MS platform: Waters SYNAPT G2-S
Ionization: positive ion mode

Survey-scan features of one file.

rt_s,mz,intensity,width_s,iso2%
383,955.258,2.5e3,6,-
383,436.632,2.1e3,8,-
383,543.311,1.4e3,7,-
384,478.133,4.9e3,12,-
384,443.150,3.5e3,8,-
384,415.199,3.3e3,10,-
384,432.199,3.1e3,12,-
384,362.191,3.0e3,12,-
384,270.145,2.8e3,16,-
384,368.528,2.4e3,15,-
384,508.245,2.3e3,7,-
384,467.226,2.2e3,7,-
384,763.349,2.1e3,11,-
384,963.387,2.0e3,4,-
384,438.228,1.9e3,14,-
384,621.302,1.7e3,16,-
384,483.240,1.7e3,11,-
384,401.210,1.5e3,12,-
384,614.314,1.5e3,7,-
385,563.784,8.0e3,5,-
385,355.188,7.6e3,8,-
385,459.191,7.0e3,10,-
385,482.306,6.4e3,7,-
385,480.254,5.9e3,11,-
385,836.377,5.2e3,5,-
385,402.127,4.6e3,5,-
385,506.247,4.0e3,12,-
385,502.193,3.7e3,7,-
385,136.076,3.6e3,29,-
385,639.226,3.4e3,13,-
385,414.196,2.9e3,15,-
385,394.213,2.8e3,14,-
385,464.227,2.8e3,9,-
385,435.210,2.7e3,10,-
385,442.248,2.5e3,8,-
385,595.269,2.5e3,15,-
385,539.248,2.2e3,10,-
385,182.081,2.2e3,13,-
385,561.787,2.2e3,5,-
385,309.180,1.9e3,9,-
385,444.736,1.6e3,8,-
387,515.354,7.1e3,6,-
387,344.172,6.7e3,6,-
387,768.376,5.1e3,5,-
387,560.254,4.7e3,5,-
387,609.806,3.8e3,6,-
387,225.123,3.8e3,9,-
387,442.689,3.7e3,5,-
387,502.252,3.6e3,19,-
387,543.783,3.3e3,5,-
387,518.248,2.9e3,9,-
387,463.213,2.9e3,12,-
387,317.147,2.5e3,12,-
387,520.247,2.4e3,14,-
387,566.269,2.4e3,8,-
387,364.151,1.4e3,11,-
388,402.200,4.6e3,9,-
388,719.286,4.5e3,10,-
388,370.158,4.3e3,6,-
388,456.255,4.2e3,11,-
388,583.268,4.0e3,8,-
388,374.131,3.8e3,13,-
388,567.273,3.7e3,7,-
388,476.247,3.7e3,14,-
388,532.273,3.3e3,6,-
388,292.129,3.1e3,5,-
388,584.268,3.1e3,11,-
388,350.183,3.0e3,8,-
388,461.249,2.9e3,7,-
388,431.217,2.8e3,16,-
388,619.295,2.7e3,9,-
388,314.207,2.2e3,6,-
388,407.195,2.2e3,9,-
388,438.205,2.0e3,14,-
388,632.290,1.6e3,8,-
389,211.108,6.9e3,9,-
389,251.100,5.3e3,7,-
389,524.238,4.2e3,14,-
389,533.259,3.9e3,5,-
389,610.279,3.6e3,10,-
389,427.255,3.4e3,8,-
389,260.197,3.0e3,14,-
389,281.113,3.0e3,4,-
389,672.318,3.0e3,9,-
389,495.252,2.8e3,12,-
389,354.166,2.5e3,7,-
389,507.225,2.4e3,8,-
389,621.296,2.3e3,4,-
389,481.194,1.9e3,12,-
389,513.270,1.9e3,8,-
389,519.256,1.9e3,12,-
389,379.064,1.5e3,6,-
390,569.255,5.3e3,12,-
390,588.288,4.4e3,12,-
390,717.276,4.2e3,5,-
390,463.220,3.9e3,16,-
390,437.211,3.5e3,13,-
390,699.846,3.5e3,5,-
390,488.309,2.9e3,7,-
390,501.271,2.7e3,22,-
390,501.764,2.5e3,16,-
390,394.711,2.1e3,7,-
391,439.676,8.0e3,6,-
391,878.344,7.8e3,6,-
391,147.076,7.0e3,7,-
391,860.335,5.7e3,6,-
391,430.671,5.1e3,6,-
391,357.177,4.8e3,13,-
391,373.201,4.7e3,11,-
391,571.265,4.7e3,6,-
391,555.226,4.3e3,4,-
391,617.297,3.9e3,5,-
391,511.246,3.7e3,15,-
391,596.258,3.6e3,11,-
391,509.197,3.5e3,8,-
391,525.182,3.3e3,7,-
391,687.320,3.1e3,6,-
391,763.356,3.0e3,8,-
391,374.685,2.4e3,4,-
391,343.198,2.3e3,13,-
391,562.279,1.9e3,7,-
391,484.244,1.9e3,11,-
391,130.056,1.6e3,6,-
392,145.097,7.8e3,6,-
392,330.658,7.6e3,5,-
392,115.039,6.9e3,5,-
392,612.214,6.3e3,7,-
392,528.276,6.3e3,16,-
392,193.097,5.7e3,5,-
392,481.230,5.6e3,26,-
392,308.158,5.5e3,10,-
392,520.771,4.8e3,5,-
392,286.176,4.5e3,12,-
392,265.154,4.2e3,6,-
392,372.197,3.9e3,8,-
392,615.298,3.7e3,11,-
392,642.303,2.9e3,6,-
392,566.252,2.7e3,8,-
392,368.178,2.3e3,7,-
393,188.071,7.8e3,18,-
393,564.239,7.6e3,4,-
393,390.186,5.5e3,6,-
393,235.108,5.1e3,6,-
393,469.229,4.6e3,10,-
393,458.239,4.2e3,6,-
393,720.268,4.0e3,7,-
393,582.263,3.9e3,22,-
393,516.266,3.8e3,8,-
393,382.160,3.4e3,13,-
393,621.284,2.6e3,11,-
393,405.206,2.2e3,11,-
393,698.327,2.0e3,6,-
393,412.220,1.6e3,5,-
394,423.221,7.1e3,8,-
394,466.231,7.1e3,10,-
394,435.216,6.5e3,5,-
394,279.685,6.3e3,8,-
394,779.367,5.8e3,5,-
394,369.179,5.4e3,5,-
394,380.879,5.0e3,4,-
394,422.719,4.5e3,4,-
394,448.228,4.0e3,17,-
394,505.263,3.1e3,5,-
394,648.312,2.9e3,8,-
394,470.223,2.8e3,14,-
394,494.257,2.8e3,15,-
394,390.439,2.7e3,4,-
394,539.248,2.5e3,10,-
394,541.267,2.4e3,6,-
394,508.256,2.2e3,6,-
394,624.286,1.6e3,12,-
395,305.076,7.6e3,4,-
395,458.307,7.3e3,6,-
395,263.145,6.6e3,6,-
395,496.238,6.6e3,20,-
395,521.234,6.0e3,5,-
395,934.382,5.6e3,8,-
395,442.746,5.6e3,6,-
395,472.274,5.0e3,7,-
395,227.175,4.8e3,20,-
395,645.308,4.0e3,7,-
395,456.210,3.9e3,7,-
395,345.224,3.7e3,5,-
395,444.233,3.4e3,12,-
395,373.213,3.1e3,9,-
395,477.234,3.0e3,10,-
395,632.322,2.7e3,8,-
395,654.292,2.2e3,7,-
395,387.704,2.1e3,6,-
396,425.199,5.7e3,27,-
396,456.317,5.5e3,7,-
396,479.242,5.1e3,6,-
396,615.201,4.5e3,13,-
396,589.292,4.4e3,17,-
396,407.189,4.0e3,8,-
396,762.361,3.9e3,8,-
396,482.221,3.1e3,6,-
396,380.684,3.1e3,8,-
396,323.111,2.8e3,4,-
396,399.669,2.8e3,5,-
